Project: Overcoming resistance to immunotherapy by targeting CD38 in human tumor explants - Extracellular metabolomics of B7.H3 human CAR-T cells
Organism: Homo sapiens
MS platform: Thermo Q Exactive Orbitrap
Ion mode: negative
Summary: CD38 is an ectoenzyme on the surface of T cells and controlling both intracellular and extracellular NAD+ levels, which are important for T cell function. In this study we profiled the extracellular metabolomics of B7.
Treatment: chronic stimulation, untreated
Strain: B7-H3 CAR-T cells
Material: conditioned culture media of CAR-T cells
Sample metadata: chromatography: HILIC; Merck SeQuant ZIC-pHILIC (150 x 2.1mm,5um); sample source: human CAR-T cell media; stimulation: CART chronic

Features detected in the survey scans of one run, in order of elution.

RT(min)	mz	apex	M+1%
8.16	308.079	2.6e5	-
8.18	213.051	2.4e6	-
8.18	304.042	1.1e6	-
8.18	172.001	6.6e5	-
8.18	539.122	5.1e5	-
8.18	295.079	3.1e5	-
8.20	381.078	2.1e6	-
8.20	190.072	7.9e5	-
8.20	365.035	7.0e5	-
8.20	332.051	4.6e5	-
8.20	148.043	4.2e5	-
8.20	371.986	3.9e5	-
8.20	533.024	3.9e5	-
8.20	343.088	3.8e5	-
8.20	375.057	3.7e5	-
8.20	112.040	3.5e5	-
8.20	227.067	3.4e5	-
8.20	122.024	3.0e5	-
8.20	88.988	3.0e5	-
8.20	407.082	2.8e5	-
8.21	478.136	1.1e6	20
8.21	417.010	5.7e5	-
8.21	447.061	4.3e5	-
8.21	504.079	3.6e5	-
8.21	416.014	2.9e5	-
8.23	172.958	2.4e6	-
8.23	151.996	1.7e6	-
8.23	232.924	9.1e5	-
8.23	247.093	8.7e5	-
8.23	154.947	8.5e5	-
8.23	326.090	5.2e5	-
8.23	455.047	4.4e5	-
8.23	336.074	4.4e5	-
8.23	204.998	4.1e5	-
8.23	399.089	3.7e5	-
8.23	151.984	3.6e5	-
8.23	477.140	3.5e5	-
8.23	291.065	3.3e5	-
8.25	409.025	2.2e6	19
8.25	330.051	8.5e5	-
8.25	408.028	6.8e5	-
8.25	313.020	5.4e5	-
8.25	487.002	4.9e5	-
8.25	390.048	4.4e5	-
8.25	198.954	4.0e5	-
8.25	173.081	3.6e5	-
8.25	372.970	3.4e5	-
8.25	458.041	3.2e5	-
8.25	145.062	2.7e5	-
8.25	318.063	2.6e5	-
8.27	348.080	9.8e5	-
8.27	344.976	8.3e5	-
8.27	362.986	7.8e5	-
8.27	116.983	7.4e5	-
8.27	117.036	6.5e5	-
8.27	319.067	5.0e5	-
8.27	380.063	4.7e5	-
8.27	243.061	3.1e5	-
8.27	381.048	2.9e5	-
8.29	380.100	1.6e6	12
8.29	334.058	1.2e6	-
8.29	368.124	1.1e6	-
8.29	372.114	1.0e6	-
8.29	345.027	9.4e5	-
8.29	370.061	8.5e5	-
8.29	462.105	7.1e5	-
8.29	200.067	6.8e5	-
8.29	88.004	5.5e5	-
8.29	165.019	5.4e5	-
8.29	433.079	3.9e5	-
8.29	204.014	3.8e5	-
8.29	482.115	3.8e5	50
8.29	503.112	3.6e5	-
8.29	581.183	3.0e5	-
8.31	495.115	2.0e6	20
8.31	381.084	2.0e6	-
8.31	243.050	1.5e6	-
8.31	76.970	1.4e6	-
8.31	480.153	1.3e6	-
8.31	451.126	6.5e5	-
8.31	363.073	6.3e5	-
8.31	189.004	6.2e5	-
8.31	389.073	5.8e5	-
8.31	380.088	5.2e5	-
8.31	477.069	4.7e5	-
8.31	379.104	4.6e5	-
8.31	580.258	4.6e5	-
8.31	272.077	4.4e5	-
8.31	320.061	4.3e5	-
8.31	434.110	3.9e5	-
8.31	333.062	3.7e5	-
8.31	394.062	2.9e5	-
8.31	366.085	2.9e5	-
8.31	457.063	2.9e5	-
8.31	351.037	2.6e5	-
8.33	370.140	1.8e6	-
8.33	363.022	1.0e6	-
8.33	454.120	6.0e5	-
8.33	181.063	4.6e5	-
8.33	369.084	4.6e5	-
